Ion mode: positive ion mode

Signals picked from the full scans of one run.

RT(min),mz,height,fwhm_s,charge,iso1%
4.13,169.979,1.4e1,4,-,-
4.14,448.065,5.3e1,3,-,-
4.14,128.955,4.3e1,12,-,-
4.14,141.961,3.3e1,4,-,-
4.14,159.100,1.6e1,4,-,-
4.14,110.020,7.1e0,3,-,-
4.15,130.967,4.2e1,9,-,-
4.15,100.512,1.0e1,16,-,-
4.15,447.068,9.1e0,3,-,-
4.16,151.041,3.4e1,5,-,-
4.16,143.963,6.1e0,8,-,-
4.17,621.012,1.4e1,4,-,-
4.17,331.535,1.2e1,6,-,-
4.19,619.012,4.9e1,3,-,-
4.19,603.057,2.2e1,3,-,-
4.19,1184.128,1.9e1,4,-,-
4.19,115.967,1.0e1,3,-,-
4.19,715.954,8.1e0,5,-,-
4.19,593.071,2.2e1,4,-,-
4.20,169.975,1.4e1,16,-,-
4.20,112.961,1.0e1,10,-,-
4.22,181.048,4.8e1,3,-,-
4.22,157.998,1.0e1,4,-,-
4.24,112.021,1.4e1,4,-,-
4.25,171.148,7.1e0,3,-,-
4.27,567.125,2.6e1,2,-,-
4.27,110.017,7.8e0,7,-,-
4.28,145.932,1.2e1,9,-,-
4.29,111.988,1.6e1,4,-,-
4.30,117.964,5.1e0,4,-,-
4.31,1212.211,4.2e1,3,-,-
4.31,649.525,1.0e1,4,-,-
4.32,117.940,6.5e0,4,-,-
4.33,317.042,9.1e0,5,-,-
4.34,114.975,1.1e1,7,-,-
4.34,139.022,8.1e0,12,-,-
4.35,577.127,1.4e1,3,-,-
4.35,110.022,1.1e1,17,-,-
4.35,154.982,1.1e1,4,-,-
4.36,130.970,5.2e1,23,-,-
